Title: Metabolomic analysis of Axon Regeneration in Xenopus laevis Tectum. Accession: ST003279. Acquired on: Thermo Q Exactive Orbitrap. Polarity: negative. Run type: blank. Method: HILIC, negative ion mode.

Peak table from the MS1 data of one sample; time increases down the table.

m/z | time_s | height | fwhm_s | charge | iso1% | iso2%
112.9724 | 138 | 2.4e3 | 17 | - | - | -
223.0835 | 138 | 2.2e3 | 31 | - | - | -
110.9327 | 138 | 2.1e3 | 39 | - | - | -
164.1016 | 138 | 2.0e3 | 11 | - | - | -
159.8860 | 138 | 1.9e3 | 31 | - | - | -
319.9792 | 138 | 1.8e3 | 13 | - | - | -
789.4981 | 138 | 1.8e3 | 52 | - | - | -
504.7113 | 138 | 1.7e3 | 22 | - | - | -
112.9766 | 138 | 1.5e3 | 42 | - | - | -
441.6816 | 140 | 8.3e3 | 24 | - | - | -
443.6787 | 140 | 4.9e3 | 24 | - | - | -
84.9499 | 142 | 1.9e4 | 26 | - | - | -
91.0257 | 142 | 2.2e3 | 26 | - | - | -
91.0061 | 142 | 1.7e3 | 19 | - | - | -
187.8389 | 142 | 1.3e3 | 39 | - | - | -
87.7211 | 142 | 1.2e3 | 8 | - | - | -
87.7222 | 142 | 8.5e2 | 11 | - | - | -
312.7315 | 145 | 1.2e4 | 21 | - | - | -
310.7336 | 145 | 7.8e3 | 40 | - | - | -
224.9825 | 145 | 4.9e3 | 51 | - | - | -
316.7268 | 145 | 3.6e3 | 35 | - | - | -
314.7293 | 146 | 9.7e3 | 35 | - | - | -
485.2678 | 146 | 1.1e3 | 17 | - | - | -
148.9516 | 148 | 1.4e4 | 25 | - | - | -
84.9894 | 148 | 7.2e3 | 30 | - | - | -
322.0481 | 148 | 1.1e3 | 20 | - | - | -
126.9793 | 150 | 2.1e3 | 9 | - | - | -
112.9889 | 150 | 1.5e3 | 16 | - | - | -
240.9940 | 150 | 1.2e3 | 11 | - | - | -
224.8032 | 153 | 1.3e4 | 8 | - | - | -
180.8776 | 153 | 9.5e3 | 8 | - | - | -
84.0078 | 153 | 1.2e3 | 22 | - | - | -
255.8818 | 153 | 1.2e3 | 19 | - | - | -
191.0000 | 155 | 2.1e4 | 14 | - | - | -
102.9557 | 155 | 1.1e4 | 11 | - | - | -
190.0037 | 155 | 5.3e3 | 13 | - | - | -
158.8700 | 155 | 5.0e3 | 18 | - | - | -
91.0257 | 155 | 3.8e3 | 11 | - | - | -
90.9994 | 155 | 3.3e3 | 18 | - | - | -
90.9792 | 155 | 3.0e3 | 12 | - | - | -
286.7413 | 155 | 2.5e3 | 11 | - | - | -
94.0035 | 155 | 1.9e3 | 28 | - | - | -
91.8758 | 155 | 1.8e3 | 24 | - | - | -
141.8941 | 155 | 1.6e3 | 23 | - | - | -
91.0110 | 155 | 1.4e3 | 20 | - | - | -
212.8344 | 158 | 2.5e3 | 35 | - | - | -
244.8069 | 159 | 1.7e4 | 14 | - | - | -
126.9349 | 159 | 9.5e3 | 13 | - | - | -
126.8800 | 159 | 7.6e3 | 15 | - | - | -
172.0799 | 159 | 7.0e3 | 14 | - | - | -
275.8245 | 159 | 5.9e3 | 51 | - | - | -
134.8597 | 159 | 5.8e3 | 16 | - | - | -
513.3323 | 159 | 5.8e3 | 39 | - | - | -
288.0882 | 159 | 5.7e3 | 20 | - | - | -
211.8056 | 159 | 4.1e3 | 34 | - | - | -
353.2126 | 159 | 3.9e3 | 45 | - | - | -
308.1716 | 159 | 3.5e3 | 24 | - | - | -
134.9061 | 159 | 3.4e3 | 11 | - | - | -
459.2910 | 159 | 2.7e3 | 11 | - | - | -
472.0389 | 159 | 2.1e3 | 44 | - | - | -
197.7996 | 159 | 2.1e3 | 22 | - | - | -
214.8327 | 159 | 1.9e3 | 22 | - | - | -
789.5255 | 159 | 1.6e3 | 20 | - | - | -
248.9733 | 162 | 4.4e3 | 63 | - | - | -
195.8066 | 166 | 1.6e4 | 18 | - | - | -
195.8155 | 166 | 1.5e4 | 11 | - | - | -
129.9748 | 166 | 1.5e4 | 6 | - | - | -
195.8057 | 166 | 1.5e4 | 23 | - | - | -
316.9481 | 166 | 1.3e4 | 8 | - | - | -
325.1846 | 166 | 1.3e4 | 54 | - | - | -
231.9316 | 166 | 1.2e4 | 19 | - | - | -
197.8117 | 166 | 1.1e4 | 27 | - | - | -
137.0082 | 166 | 9.7e3 | 8 | - | - | -
196.9465 | 166 | 8.9e3 | 8 | - | - | -
132.8639 | 166 | 7.9e3 | 18 | - | - | -
264.9347 | 166 | 7.7e3 | 8 | - | - | -
119.9460 | 166 | 7.3e3 | 29 | - | - | -
445.6759 | 166 | 7.1e3 | 43 | - | - | -
118.9298 | 166 | 6.8e3 | 32 | - | - | -
384.9360 | 166 | 5.9e3 | 18 | - | - | -
173.0937 | 166 | 5.8e3 | 47 | - | - | -
146.9651 | 166 | 5.6e3 | 17 | - | - | -
332.9223 | 166 | 5.4e3 | 24 | - | - | -
80.9731 | 166 | 5.3e3 | 18 | - | - | -
131.0352 | 166 | 5.2e3 | 8 | - | - | -
170.9435 | 166 | 5.0e3 | 21 | - | - | -
172.1004 | 166 | 4.8e3 | 13 | - | - | -
220.1001 | 166 | 4.3e3 | 28 | - | - | -
197.8150 | 166 | 4.3e3 | 20 | - | - | -
159.8445 | 166 | 4.1e3 | 23 | - | - | -
140.9119 | 166 | 3.6e3 | 42 | - | - | -
161.8645 | 166 | 3.3e3 | 28 | - | - | -
218.0874 | 166 | 3.2e3 | 19 | - | - | -
409.1918 | 166 | 3.1e3 | 17 | - | - | -
132.0194 | 166 | 2.5e3 | 33 | - | - | -
116.0243 | 166 | 2.4e3 | 42 | - | - | -
286.0706 | 166 | 2.3e3 | 38 | - | - | -
145.0498 | 166 | 2.2e3 | 29 | - | - | -
150.0024 | 166 | 2.1e3 | 30 | - | - | -
87.7232 | 166 | 2.0e3 | 13 | - | - | -
308.9983 | 166 | 1.9e3 | 17 | - | - | -
223.0023 | 166 | 1.7e3 | 28 | - | - | -
340.2037 | 166 | 1.6e3 | 8 | - | - | -
323.0139 | 166 | 1.6e3 | 16 | - | - | -
197.8012 | 168 | 8.2e3 | 24 | - | - | -
245.9888 | 168 | 5.0e3 | 52 | - | - | -
345.9827 | 168 | 1.9e3 | 140 | - | - | -
295.9859 | 168 | 1.6e3 | 28 | - | - | -
536.0655 | 168 | 1.1e3 | 15 | - | - | -
199.9207 | 168 | 9.4e2 | 20 | - | - | -
112.9525 | 170 | 3.1e3 | 24 | - | - | -
222.0802 | 172 | 2.2e4 | 36 | - | - | -
105.9593 | 172 | 2.2e4 | 20 | - | - | -
218.8170 | 172 | 2.1e4 | 36 | - | - | -
418.0814 | 172 | 2.1e4 | 36 | - | - | -
259.0501 | 172 | 2.1e4 | 36 | - | - | -
443.6788 | 172 | 2.0e4 | 13 | - | - | -
236.0960 | 172 | 2.0e4 | 36 | - | - | -
228.9940 | 172 | 2.0e4 | 36 | - | - | -
197.8026 | 172 | 1.9e4 | 13 | - | - | -
220.8141 | 172 | 1.9e4 | 36 | - | - | -
300.0972 | 172 | 1.8e4 | 36 | - | - | -
110.9989 | 172 | 1.7e4 | 36 | - | - | -
180.8780 | 172 | 1.6e4 | 13 | - | - | -
232.1091 | 172 | 1.5e4 | 36 | 1 | 16 | -
270.0655 | 172 | 1.4e4 | 36 | - | - | -
246.1249 | 172 | 1.4e4 | 36 | - | - | -
437.6878 | 172 | 1.3e4 | 28 | - | - | -
231.0710 | 172 | 1.2e4 | 15 | - | - | -
321.1031 | 172 | 1.2e4 | 36 | - | - | -
121.0034 | 172 | 1.2e4 | 36 | - | - | -
209.0615 | 172 | 1.0e4 | 36 | - | - | -
318.0875 | 172 | 9.5e3 | 36 | - | - | -
199.8001 | 172 | 9.5e3 | 43 | - | - | -
287.0783 | 172 | 9.0e3 | 36 | - | - | -
368.0843 | 172 | 8.8e3 | 36 | - | - | -
249.0995 | 172 | 8.6e3 | 36 | - | - | -
199.7995 | 172 | 8.4e3 | 25 | - | - | -
180.9888 | 172 | 8.4e3 | 96 | - | - | -
311.1690 | 172 | 8.2e3 | 85 | 1 | 35 | -
219.0906 | 172 | 8.1e3 | 32 | - | - | -
300.0316 | 172 | 7.2e3 | 38 | - | - | -
469.7130 | 172 | 7.1e3 | 18 | - | - | -
467.7160 | 172 | 6.9e3 | 23 | - | - | -
264.1358 | 172 | 6.9e3 | 28 | - | - | -
238.0931 | 172 | 6.7e3 | 36 | - | - | -
117.0183 | 172 | 6.1e3 | 49 | - | - | -
287.1517 | 172 | 6.0e3 | 33 | - | - | -
131.0354 | 172 | 5.8e3 | 18 | - | - | -
423.2076 | 172 | 5.7e3 | 26 | - | - | -
411.6536 | 172 | 5.6e3 | 12 | - | - | -
179.8410 | 172 | 5.6e3 | 24 | - | - | -
165.9023 | 172 | 4.7e3 | 37 | - | - | -
387.2309 | 172 | 4.6e3 | 24 | - | - | -
115.0026 | 172 | 4.4e3 | 43 | - | - | -
209.0040 | 172 | 4.4e3 | 73 | - | - | -
117.0195 | 172 | 4.4e3 | 20 | - | - | -
419.2208 | 172 | 4.0e3 | 30 | - | - | -
108.9345 | 172 | 4.0e3 | 46 | - | - | -
432.0969 | 172 | 3.9e3 | 52 | - | - | -
130.9916 | 172 | 3.6e3 | 130 | - | - | -
465.7188 | 172 | 3.6e3 | 16 | - | - | -
135.0749 | 172 | 3.6e3 | 45 | - | - | -
359.1994 | 172 | 3.5e3 | 27 | - | - | -
468.0780 | 172 | 3.5e3 | 33 | - | - | -
405.2049 | 172 | 3.1e3 | 33 | - | - | -
138.0187 | 172 | 2.8e3 | 41 | - | - | -
302.1514 | 172 | 2.7e3 | 22 | - | - | -
415.6474 | 172 | 2.6e3 | 35 | - | - | -
129.0183 | 172 | 2.6e3 | 38 | - | - | -
102.9009 | 172 | 2.2e3 | 34 | - | - | -
337.9958 | 172 | 2.1e3 | 29 | - | - | -
348.0106 | 172 | 2.0e3 | 36 | - | - | -
379.1087 | 172 | 2.0e3 | 44 | - | - | -
71.5204 | 172 | 1.9e3 | 15 | - | - | -
280.9833 | 172 | 1.9e3 | 15 | - | - | -
293.1787 | 172 | 1.8e3 | 35 | - | - | -
470.2491 | 172 | 1.7e3 | 13 | - | - | -
260.1407 | 175 | 1.5e4 | 38 | - | - | -
126.9349 | 175 | 1.4e4 | 80 | - | - | -
259.8165 | 175 | 8.2e3 | 15 | - | - | -
172.0268 | 175 | 8.0e3 | 9 | - | - | -
146.9075 | 175 | 6.7e3 | 40 | - | - | -
498.2805 | 175 | 6.6e3 | 36 | - | - | -
160.8383 | 175 | 6.4e3 | 20 | - | - | -
433.2363 | 175 | 5.9e3 | 42 | - | - | -
172.0641 | 175 | 5.9e3 | 44 | - | - | -
126.9041 | 175 | 4.5e3 | 35 | - | - | -
121.9121 | 175 | 3.5e3 | 26 | - | - | -
163.9849 | 175 | 3.3e3 | 144 | - | - | -
243.7957 | 175 | 3.2e3 | 30 | - | - | -
181.8369 | 175 | 2.5e3 | 37 | - | - | -
159.0067 | 175 | 2.5e3 | 87 | - | - | -
353.0764 | 175 | 2.0e3 | 70 | - | - | -
228.9740 | 175 | 1.6e3 | 20 | - | - | -
262.9763 | 179 | 1.2e4 | 132 | - | - | -
98.9057 | 179 | 8.6e3 | 32 | - | - | -
195.8047 | 179 | 7.9e3 | 29 | - | - | -
172.1094 | 179 | 4.8e3 | 18 | - | - | -
91.0116 | 179 | 4.6e3 | 11 | - | - | -
